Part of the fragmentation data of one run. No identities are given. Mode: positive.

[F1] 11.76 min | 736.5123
736.5114 (rel. 100) 625.4017 (rel. 2) 581.3664 (rel. 2) 713.4658 (rel. 1) 537.3414 (rel. 1) 670.4296 (rel. 1)

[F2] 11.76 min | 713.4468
713.4464 (rel. 100) 277.2161 (rel. 3)

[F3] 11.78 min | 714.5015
714.4985 (rel. 100) 581.3871 (rel. 2)

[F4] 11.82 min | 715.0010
715.0021 (rel. 100) 713.4480 (rel. 95)

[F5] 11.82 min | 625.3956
625.3949 (rel. 100) 622.0317 (rel. 77) 623.0352 (rel. 17) 540.0096 (rel. 11) 477.9894 (rel. 4) 268.2990 (rel. 3)

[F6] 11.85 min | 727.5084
727.5099 (rel. 100) 685.4316 (rel. 10) 686.4396 (rel. 4) 277.2179 (rel. 3) 669.4301 (rel. 2) 581.3715 (rel. 2) 301.2174 (rel. 2) 403.2641 (rel. 2)

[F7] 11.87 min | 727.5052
727.5091 (rel. 100) 685.4356 (rel. 10) 301.2139 (rel. 8) 403.2584 (rel. 6) 660.4987 (rel. 4) 659.5024 (rel. 3) 724.2908 (rel. 2) 581.3585 (rel. 2)

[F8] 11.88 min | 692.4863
692.4856 (rel. 100) 463.3540 (rel. 7) 625.4018 (rel. 4) 581.3688 (rel. 4) 464.3587 (rel. 2) 363.1923 (rel. 2) 626.3886 (rel. 2)

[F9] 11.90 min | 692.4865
692.4847 (rel. 100) 463.3590 (rel. 8) 80.9496 (rel. 4) 625.3920 (rel. 3)

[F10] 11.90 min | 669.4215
669.4204 (rel. 100) 667.5338 (rel. 5) 303.1950 (rel. 3) 666.6379 (rel. 2)

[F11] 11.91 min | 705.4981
705.4930 (rel. 100) 301.2125 (rel. 5) 537.3393 (rel. 3) 403.2523 (rel. 3)

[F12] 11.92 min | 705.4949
705.4923 (rel. 100) 301.2135 (rel. 5) 403.2591 (rel. 5) 703.5661 (rel. 4) 659.4944 (rel. 3) 355.0708 (rel. 2) 703.5170 (rel. 2)

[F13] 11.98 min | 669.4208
669.4222 (rel. 100) 666.6166 (rel. 3) 666.5573 (rel. 3) 303.1903 (rel. 2) 280.2622 (rel. 2) 667.4178 (rel. 2)

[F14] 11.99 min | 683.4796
683.4793 (rel. 100) 327.2241 (rel. 8) 403.2581 (rel. 6)

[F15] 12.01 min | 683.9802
683.9799 (rel. 100) 327.2321 (rel. 12)

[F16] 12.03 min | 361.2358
361.2361 (rel. 100) 90.9769 (rel. 4)

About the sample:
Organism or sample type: Homo sapiens
Mass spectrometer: maXis
Study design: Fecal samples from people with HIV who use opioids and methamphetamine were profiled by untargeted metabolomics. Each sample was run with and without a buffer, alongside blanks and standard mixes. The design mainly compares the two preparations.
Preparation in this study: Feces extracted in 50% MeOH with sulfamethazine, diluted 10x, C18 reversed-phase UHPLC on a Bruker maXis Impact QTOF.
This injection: material: feces; method: C18 RP-UHPLC, Bruker maXis Impact; extract: 50% methanol; clinical group: HIV infection with opioid and methamphetamine addiction; treatment: no buffer
Dataset: SEED - HNRC MIBI HIV fecal samples 04042019
